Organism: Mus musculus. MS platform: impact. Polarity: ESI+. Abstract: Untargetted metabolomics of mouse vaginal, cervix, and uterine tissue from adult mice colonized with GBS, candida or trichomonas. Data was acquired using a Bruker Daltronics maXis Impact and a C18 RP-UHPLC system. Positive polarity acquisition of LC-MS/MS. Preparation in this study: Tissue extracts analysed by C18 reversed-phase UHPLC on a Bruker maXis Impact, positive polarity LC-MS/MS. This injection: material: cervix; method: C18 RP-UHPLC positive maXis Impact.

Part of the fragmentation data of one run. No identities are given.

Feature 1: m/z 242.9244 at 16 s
Ion m/z|abundance
81.0711|24.9
84.0809|8.7
95.0848|5.2
102.0908|100.0
123.1159|48.8
124.1222|5.2
128.1071|15.4
145.0501|5.8
184.1694|4.9
186.9109|8.3
202.1069|5.3
241.1549|4.8

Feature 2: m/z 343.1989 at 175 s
Ion m/z|abundance
81.0690|4.1
84.0791|3.3
99.0422|3.7
101.0236|4.9
102.0917|3.8
123.1159|15.7
145.0490|47.8
178.1235|4.4
202.1064|100.0
203.1089|13.9
228.1223|5.8
341.2390|5.8

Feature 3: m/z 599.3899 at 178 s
Ion m/z|abundance
102.0903|51.3
103.0941|5.1
128.1051|6.8
184.1647|11.6
202.1099|18.0
216.1227|46.5
217.1231|6.7
298.1967|17.6
299.2099|11.4
385.2683|29.9
386.2744|7.1
416.2319|14.3
599.3894|100.0

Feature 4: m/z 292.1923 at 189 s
Ion m/z|abundance
81.0691|9.6
84.0814|18.7
99.0434|13.4
102.0917|59.2
115.0375|11.3
123.1158|46.3
143.0942|26.2
145.0487|89.1
156.1014|7.4
159.0661|21.7
193.1360|7.3
202.1060|100.0
203.1099|8.9
216.1211|21.6
227.1405|8.7
228.1236|9.4
245.1550|11.0
284.1826|9.3

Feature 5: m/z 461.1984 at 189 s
Ion m/z|abundance
102.0919|4.9
223.1080|2.9
458.3237|3.6
459.1840|18.5
461.1993|100.0

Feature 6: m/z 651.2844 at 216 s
Ion m/z|abundance
86.1013|5.2
120.0812|4.7
649.2078|6.5
649.2681|34.2
651.2827|100.0

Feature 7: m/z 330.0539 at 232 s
Ion m/z|abundance
92.0489|19.4
108.0436|37.5
123.1180|13.1
127.0472|12.0
145.0475|14.7
154.0614|12.8
156.0114|55.0
156.0765|100.0
170.0521|14.7
202.0298|16.0
202.1045|27.1
212.0345|17.8
230.0425|14.7
231.9927|15.4
245.1043|16.7
248.0577|16.8
250.0040|20.4
311.0790|31.8

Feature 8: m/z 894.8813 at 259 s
Ion m/z|abundance
110.0710|17.2
129.1015|44.3
136.0752|33.5
159.0902|29.4
166.0617|45.0
186.1246|14.8
209.1385|26.2
220.1066|28.1
237.1345|100.0
238.1354|18.3
350.2218|21.8
425.7139|31.2
518.7765|20.8
519.2818|15.9
567.2900|14.8
568.3011|16.0
850.4171|37.7
851.4248|23.6

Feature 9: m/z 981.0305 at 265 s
Ion m/z|abundance
129.1000|7.0
136.0758|13.1
155.0725|7.3
159.0912|5.3
166.0623|7.1
173.0846|4.7
205.0971|8.4
209.1392|4.3
237.1330|10.3
302.1494|100.0
303.1545|20.6
350.2208|8.4
465.2125|28.1
466.2193|7.6

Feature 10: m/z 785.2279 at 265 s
Ion m/z|abundance
70.0668|6.5
86.0964|5.9
129.1022|24.2
136.0747|46.0
159.0930|13.7
166.0621|10.9
184.0737|9.2
188.0730|8.4
205.0966|11.9
209.1410|10.8
220.1090|8.3
237.1354|32.3
302.1510|100.0
303.1504|17.3
350.2195|10.5
465.2178|11.9
483.7560|6.8
766.3635|7.0

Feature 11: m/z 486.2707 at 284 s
Ion m/z|abundance
135.0641|4.9
368.8841|4.9
428.8529|8.2
484.2582|12.1
486.2733|100.0

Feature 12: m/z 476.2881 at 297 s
Ion m/z|abundance
250.1751|11.7
476.2874|100.0

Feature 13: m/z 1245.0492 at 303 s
Ion m/z|abundance
120.0798|45.3
129.1013|23.7
169.0969|14.0
213.0872|19.2
258.1441|79.2
270.1065|18.2
355.1242|15.2
385.1353|29.3
426.2352|23.4
549.1938|33.5
554.3315|14.5
567.2045|100.0
568.2089|23.2
683.3762|13.8
698.2477|17.6
812.4169|19.4
925.5035|13.8
1039.5337|19.4

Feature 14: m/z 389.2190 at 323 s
Ion m/z|abundance
368.8900|2.7
389.2203|100.0

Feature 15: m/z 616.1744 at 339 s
Ion m/z|abundance
455.9947|1.2
555.1662|2.0
557.1614|26.5
558.1641|8.2
559.1671|2.6
614.1801|9.1
616.1741|100.0

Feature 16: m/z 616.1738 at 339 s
Ion m/z|abundance
498.1531|1.6
543.1487|1.2
555.1751|2.8
556.1766|1.2
557.1619|30.7
558.1646|11.7
559.1672|2.7
614.1796|7.5
616.1752|100.0

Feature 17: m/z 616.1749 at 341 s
Ion m/z|abundance
498.1496|1.1
555.1652|2.2
557.1618|32.9
558.1652|12.9
559.1678|2.5
614.1793|6.7
616.1748|100.0

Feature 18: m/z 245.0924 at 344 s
Ion m/z|abundance
91.0540|29.3
98.9752|37.6
105.0681|23.9
107.0845|100.0
110.9744|33.7
114.0339|14.0
116.9854|20.6
119.0592|12.2
119.0842|28.6
123.0377|41.0
128.9846|23.8
132.0425|29.8
133.0651|11.7
135.0800|89.2
146.9950|24.5
161.0122|15.0
173.0106|12.3
181.0693|19.9

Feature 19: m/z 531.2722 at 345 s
Ion m/z|abundance
119.0846|100.0
120.0882|10.7
133.0638|15.4
135.0798|6.2
263.1262|10.4

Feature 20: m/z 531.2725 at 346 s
Ion m/z|abundance
119.0846|100.0
120.0881|10.4
133.0637|15.3
135.0797|6.4
263.1262|7.8

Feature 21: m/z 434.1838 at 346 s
Ion m/z|abundance
107.0848|17.5
119.0848|100.0
120.0880|9.4
135.0795|48.2
136.0823|5.4
144.0247|5.0
153.0299|10.1
161.0111|3.8
166.0381|13.4
169.0513|6.2
175.0436|9.9
178.0557|4.6
185.0112|5.0
203.0218|7.3
221.0313|4.0
233.0744|12.9
300.1107|4.7
303.1188|7.9

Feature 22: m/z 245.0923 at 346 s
Ion m/z|abundance
91.0539|31.3
98.9740|26.3
105.0689|13.5
107.0848|100.0
108.0879|14.3
110.9751|24.5
114.0333|15.9
116.9855|11.9
119.0837|31.3
123.0398|46.7
128.9855|20.3
132.0434|25.8
133.0636|10.0
135.0802|77.3
146.9949|16.0
149.0370|10.3
181.0689|17.9
227.0592|10.8

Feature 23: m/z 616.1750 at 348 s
Ion m/z|abundance
498.1469|1.4
555.1661|2.5
557.1614|32.9
558.1641|13.1
559.1664|2.5
614.1794|6.6
616.1750|100.0

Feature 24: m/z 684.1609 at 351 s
Ion m/z|abundance
437.1958|8.7
498.1450|12.0
520.1434|6.4
521.1372|72.9
522.1371|16.9
523.1367|7.6
579.1516|9.3
594.1609|48.8
595.1729|13.8
596.1765|5.2
612.1813|17.2
613.1890|5.3
646.1773|5.6
654.1825|6.2
656.1667|100.0
657.1708|49.4
658.1654|6.5
681.4624|7.5

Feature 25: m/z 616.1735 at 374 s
Ion m/z|abundance
555.1639|3.3
556.1671|1.6
557.1618|34.6
558.1029|1.3
558.1666|12.2
559.1755|2.1
572.1518|2.1
573.1475|1.2
614.1674|6.6
616.1727|100.0

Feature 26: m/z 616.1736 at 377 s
Ion m/z|abundance
104.1085|1.3
437.2029|2.1
555.1609|2.7
557.1605|32.6
558.1594|9.7
559.1667|3.9
572.1552|1.6
614.1755|9.3
616.1727|100.0

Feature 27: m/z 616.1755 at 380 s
Ion m/z|abundance
184.0739|2.2
220.9338|1.8
498.1375|1.9
555.1576|2.2
557.1584|31.6
558.1627|11.2
559.1708|2.8
573.1578|2.0
614.1756|8.3
616.1746|100.0

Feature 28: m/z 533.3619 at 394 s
Ion m/z|abundance
91.0518|3.0
95.0846|4.2
104.1036|2.6
105.0669|4.6
109.0996|4.8
119.0805|2.7
123.1140|2.7
135.1154|5.2
145.0989|2.4
184.0695|4.5
358.3060|3.5
389.2622|3.3
389.3024|33.0
390.3062|16.4
391.3107|3.7
533.3632|100.0

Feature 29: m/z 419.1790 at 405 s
Ion m/z|abundance
146.9801|4.2
221.0535|4.4
285.1082|4.0
321.1115|2.4
321.1403|6.0
341.1765|11.1
359.1852|11.5
377.1949|2.4
419.1788|100.0

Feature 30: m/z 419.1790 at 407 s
Ion m/z|abundance
146.9792|14.0
221.0521|6.0
285.1100|5.3
321.1396|21.1
359.1815|11.4
377.1954|5.4
419.1787|100.0
